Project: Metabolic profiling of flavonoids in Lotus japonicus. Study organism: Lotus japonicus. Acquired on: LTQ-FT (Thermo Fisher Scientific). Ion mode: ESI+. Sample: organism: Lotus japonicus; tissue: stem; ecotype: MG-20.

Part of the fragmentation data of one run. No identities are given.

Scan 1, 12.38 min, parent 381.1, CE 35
202.0, 13
219.0, 100
220.0, 10
311.9, 92
312.8, 13
313.8, 10
363.0, 6

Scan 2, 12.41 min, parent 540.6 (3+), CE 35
491.1, 14
491.4, 15
492.7, 5
497.9, 8
509.5, 14
525.4, 5
525.9, 8
679.8, 7
736.3, 100
736.7, 73
737.2, 44
737.8, 7

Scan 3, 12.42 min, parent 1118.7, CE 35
510.7, 8
799.0, 17
831.7, 10
844.5, 26
857.8, 8
892.1, 9
894.9, 9
925.2, 11
930.5, 11
949.0, 19
956.8, 10
964.2, 9
971.2, 16
1036.4, 8
1038.5, 6
1043.4, 9
1055.3, 11
1058.2, 12
1060.4, 9
1071.1, 21
1072.7, 14
1078.8, 12
1081.4, 13
1083.9, 12
1095.0, 12
1099.2, 15
1100.1, 13
1101.4, 100

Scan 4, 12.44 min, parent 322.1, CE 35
157.9, 7
175.9, 12
192.9, 100
194.0, 7
232.9, 5
304.0, 8

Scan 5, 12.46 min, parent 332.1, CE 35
152.0, 6
169.9, 11
287.1, 4
314.0, 100
315.1, 13

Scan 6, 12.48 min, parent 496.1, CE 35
192.9, 21
302.9, 7
322.0, 100
323.1, 11
367.0, 64
368.1, 11
407.2, 4
448.7, 4
449.8, 6
450.8, 4

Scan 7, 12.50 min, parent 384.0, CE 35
254.8, 6
266.9, 8
294.9, 100
295.9, 9
336.9, 5
338.9, 6
365.9, 41
366.9, 7

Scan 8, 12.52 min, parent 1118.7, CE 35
741.8, 10
742.7, 9
797.6, 8
829.9, 8
867.9, 11
868.8, 10
893.4, 7
894.3, 12
895.0, 15
926.6, 10
927.2, 8
980.2, 7
1002.4, 11
1022.1, 6
1032.0, 11
1036.4, 14
1043.1, 9
1043.3, 8
1053.4, 16
1058.0, 10
1064.1, 7
1071.0, 10
1076.8, 14
1082.5, 6
1099.1, 8
1101.3, 100
1101.6, 54
1102.3, 10

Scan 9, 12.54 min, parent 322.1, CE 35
158.0, 7
175.9, 11
192.9, 100
193.9, 9
233.0, 4
304.0, 7

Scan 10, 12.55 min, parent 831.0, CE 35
445.8, 15
447.9, 22
572.7, 13
612.8, 21
681.8, 13
683.8, 28
685.9, 11
698.8, 15
699.9, 29
700.9, 16
701.9, 95
702.9, 18
703.9, 23
723.7, 11
739.8, 14
741.8, 51
742.6, 21
742.8, 21
743.8, 13
794.9, 27
796.9, 18
810.8, 36
811.6, 17
811.9, 42
812.9, 100
813.5, 16
813.9, 23
814.9, 23

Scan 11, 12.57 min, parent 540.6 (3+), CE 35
482.2, 6
491.1, 21
491.4, 16
491.8, 7
494.8, 4
497.5, 4
498.1, 5
509.5, 13
509.7, 9
510.1, 6
525.3, 8
525.7, 7
582.6, 6
583.2, 7
679.8, 7
680.3, 4
736.3, 100
736.8, 94
737.2, 35
737.7, 8

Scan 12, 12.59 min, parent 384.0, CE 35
237.9, 5
254.9, 6
266.9, 6
294.9, 100
295.9, 9
336.9, 6
338.8, 5
365.9, 39
366.9, 4

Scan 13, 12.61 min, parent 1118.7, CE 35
397.2, 12
609.3, 14
763.0, 8
785.7, 10
832.5, 10
833.2, 9
879.1, 11
879.8, 16
892.9, 17
893.7, 14
957.8, 8
985.8, 12
987.4, 14
1013.3, 19
1021.0, 17
1021.8, 10
1030.2, 16
1037.6, 14
1043.4, 8
1054.8, 10
1055.7, 10
1077.4, 11
1080.7, 8
1081.6, 8
1082.3, 15
1090.1, 11
1101.3, 100
1104.3, 21

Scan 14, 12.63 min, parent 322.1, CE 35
158.0, 6
175.9, 14
193.0, 100
193.9, 6
233.0, 5
304.0, 5

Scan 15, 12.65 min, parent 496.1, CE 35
193.0, 23
322.0, 100
323.0, 11
367.0, 70
368.0, 17
449.7, 5
449.9, 5
453.9, 6
476.8, 6
477.6, 4
477.9, 4

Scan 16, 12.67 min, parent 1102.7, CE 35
338.9, 7
485.2, 14
486.1, 10
607.2, 10
608.1, 8
637.3, 6
647.2, 18
648.2, 10
665.2, 100
666.2, 34
666.7, 5
667.2, 9
834.0, 6
834.3, 5
835.3, 5
892.3, 21
893.3, 10
1043.4, 34
1044.2, 15
1044.4, 18
1045.1, 8
1045.4, 7
1045.6, 5
1064.9, 5
1083.4, 19
1083.6, 17
1084.3, 16
1084.6, 19

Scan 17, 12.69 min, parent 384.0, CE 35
237.9, 5
254.9, 5
266.9, 5
294.8, 100
295.9, 11
336.9, 7
338.9, 4
365.9, 29
366.9, 6

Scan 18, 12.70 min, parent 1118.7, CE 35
479.4, 10
788.7, 10
796.0, 11
796.9, 15
830.0, 19
868.6, 12
892.0, 9
899.5, 15
943.6, 14
954.4, 9
970.3, 21
1028.0, 18
1031.1, 20
1038.7, 11
1043.2, 9
1057.8, 20
1068.9, 14
1070.9, 12
1072.4, 12
1075.1, 18
1081.9, 11
1083.3, 9
1087.7, 25
1097.2, 13
1097.7, 10
1099.6, 8
1100.5, 12
1101.4, 100

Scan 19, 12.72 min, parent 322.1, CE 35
158.0, 5
175.9, 11
192.9, 100
193.9, 7
233.0, 4
304.0, 6

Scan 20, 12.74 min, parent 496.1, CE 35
193.0, 20
322.0, 100
322.9, 8
323.2, 7
367.0, 76
368.0, 11
448.7, 5
448.9, 5
450.9, 5
454.6, 6

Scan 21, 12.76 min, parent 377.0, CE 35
307.9, 100
308.9, 14
309.9, 93

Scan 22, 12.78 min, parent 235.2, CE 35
86.0, 100
87.0, 6

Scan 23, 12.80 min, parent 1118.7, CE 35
569.2, 10
750.5, 16
872.5, 18
874.9, 10
902.2, 17
911.9, 12
935.4, 16
938.6, 12
941.4, 11
942.9, 13
956.6, 14
958.1, 17
969.3, 11
995.1, 25
1000.5, 12
1020.0, 12
1020.9, 17
1070.5, 20
1073.1, 15
1075.5, 16
1078.4, 22
1082.6, 10
1083.6, 25
1099.6, 30
1100.2, 12
1100.8, 29
1101.1, 100
1101.5, 79

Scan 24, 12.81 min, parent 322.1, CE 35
157.9, 5
175.9, 10
192.9, 100
194.0, 7
304.0, 5

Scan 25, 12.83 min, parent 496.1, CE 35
193.0, 20
322.0, 100
323.0, 12
367.0, 73
368.0, 11
448.8, 7
449.8, 5
450.6, 5
450.8, 4
453.7, 4
477.9, 5

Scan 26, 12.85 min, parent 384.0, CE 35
237.9, 5
255.0, 8
267.0, 9
294.9, 100
295.9, 13
336.9, 8
338.9, 7
365.9, 50
366.9, 15

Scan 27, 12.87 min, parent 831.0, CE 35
445.9, 18
447.7, 10
448.0, 12
509.8, 9
572.8, 10
612.7, 14
681.9, 12
683.8, 35
699.8, 48
700.9, 21
701.8, 100
702.8, 20
739.6, 20
739.8, 19
740.8, 14
741.9, 39
742.9, 16
792.9, 17
793.8, 10
794.9, 33
795.9, 11
810.8, 53
811.7, 21
811.9, 22
812.8, 85
813.8, 24
814.0, 19
814.9, 10

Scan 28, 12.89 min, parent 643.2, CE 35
193.0, 8
322.0, 100
376.0, 5

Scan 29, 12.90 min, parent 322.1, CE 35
157.9, 6
175.9, 11
192.9, 100
193.9, 7
304.0, 5

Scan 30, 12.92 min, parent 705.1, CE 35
248.8, 4
266.9, 11
294.9, 5
304.1, 7
322.0, 37
322.9, 5
366.0, 28
382.9, 11
383.9, 100
384.9, 18
575.9, 4
686.9, 12
